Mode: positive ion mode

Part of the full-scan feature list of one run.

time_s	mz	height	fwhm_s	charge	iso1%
396	111.024	4.3e1	7	-	-
399	140.960	5.2e1	101	-	-
401	145.963	6.2e1	49	-	-
403	187.936	2.6e1	11	-	-
404	184.939	2.6e1	15	-	-
404	182.974	2.2e1	6	-	-
406	112.022	2.8e1	18	-	-
406	297.096	2.0e1	12	-	-
408	141.001	5.0e1	30	-	-
413	111.023	6.7e1	5	-	-
413	112.963	2.3e1	23	-	-
416	101.015	3.6e1	150	-	-
418	185.936	2.2e1	13	-	-
419	184.996	5.9e1	109	-	-
419	100.964	2.0e1	12	-	-
420	187.937	2.8e1	30	-	-
420	128.959	2.4e1	22	-	-
421	111.024	5.9e1	4	-	-
421	130.972	2.2e1	13	-	-
423	125.972	3.5e1	191	-	-
423	142.999	2.5e1	21	-	-
424	133.982	3.7e1	31	-	-
425	139.994	3.9e1	52	-	-
426	114.975	2.4e1	9	-	-
427	185.936	2.2e1	21	-	-
429	186.971	5.1e1	8	-	-
430	145.961	5.8e1	11	-	-
431	141.002	4.8e1	16	-	-
431	112.967	2.2e1	11	-	-
431	108.968	2.1e1	26	-	-
433	141.966	5.6e1	40	-	-
433	137.972	5.0e1	268	-	-
433	125.972	3.5e1	191	-	-
436	115.970	2.0e2	551	-	-
436	130.974	2.9e1	21	-	-
437	135.978	2.5e1	14	-	-
439	112.022	2.8e1	13	-	-
439	600.329	2.1e1	6	-	-
441	101.972	4.5e1	101	-	-
443	226.192	3.2e1	6	-	-
445	133.980	4.4e1	17	-	-
445	128.959	2.5e1	94	-	-
446	145.963	5.4e1	28	-	-
446	147.948	2.6e1	11	-	-
447	154.976	3.2e1	58	-	-
448	186.967	6.8e1	6	-	-
448	184.993	5.8e1	19	-	-
450	141.968	5.6e1	34	-	-
453	111.024	8.3e1	4	-	-
453	179.000	2.0e1	19	-	-
458	117.966	1.0e2	331	-	-
458	114.974	2.1e1	9	-	-
459	186.991	2.3e1	7	-	-
460	135.978	2.2e1	30	-	-
461	185.934	2.8e1	8	-	-
462	138.986	6.7e1	97	-	-
462	184.995	6.0e1	184	-	-
462	133.982	4.8e1	45	-	-
462	142.999	2.3e1	8	-	-
464	114.973	2.9e1	40	-	-
466	154.972	2.8e1	23	-	-
466	182.973	2.5e1	12	-	-
467	112.964	2.3e1	8	-	-
468	243.896	2.1e1	12	-	-
469	145.960	5.7e1	13	-	-
472	113.970	6.5e1	141	-	-
472	100.966	2.0e1	15	-	-
474	112.023	3.8e1	4	-	-
475	111.024	9.8e1	12	-	-
478	140.958	3.6e1	7	-	-
478	112.963	2.5e1	11	-	-
480	112.021	4.4e1	5	-	-
482	185.932	2.4e1	9	-	-
486	138.987	7.1e1	137	-	-
486	145.960	5.0e1	13	-	-
487	141.966	4.5e1	5	-	-
487	184.934	2.3e1	21	-	-
488	184.939	2.2e1	10	-	-
488	100.968	2.1e1	10	-	-
489	140.962	4.7e1	8	-	-
489	182.973	2.3e1	21	-	-
491	179.003	2.1e1	6	-	-
492	141.969	4.9e1	7	-	-
492	139.996	4.1e1	64	-	-
492	181.936	2.0e1	18	-	-
496	119.965	2.0e1	10	-	-
497	186.976	5.9e1	7	-	-
498	111.024	6.8e1	9	-	-
498	141.008	2.2e1	7	-	-
499	135.977	2.0e1	26	-	-
500	228.205	6.1e1	7	-	-
502	130.974	2.5e1	17	-	-
503	117.967	9.1e1	105	-	-
503	140.960	4.4e1	83	-	-
503	243.895	2.5e1	34	-	-
504	185.933	2.2e1	29	-	-
505	112.965	2.3e1	56	-	-
508	133.982	4.2e1	28	-	-
508	154.976	2.3e1	14	-	-
514	111.024	8.0e1	10	-	-
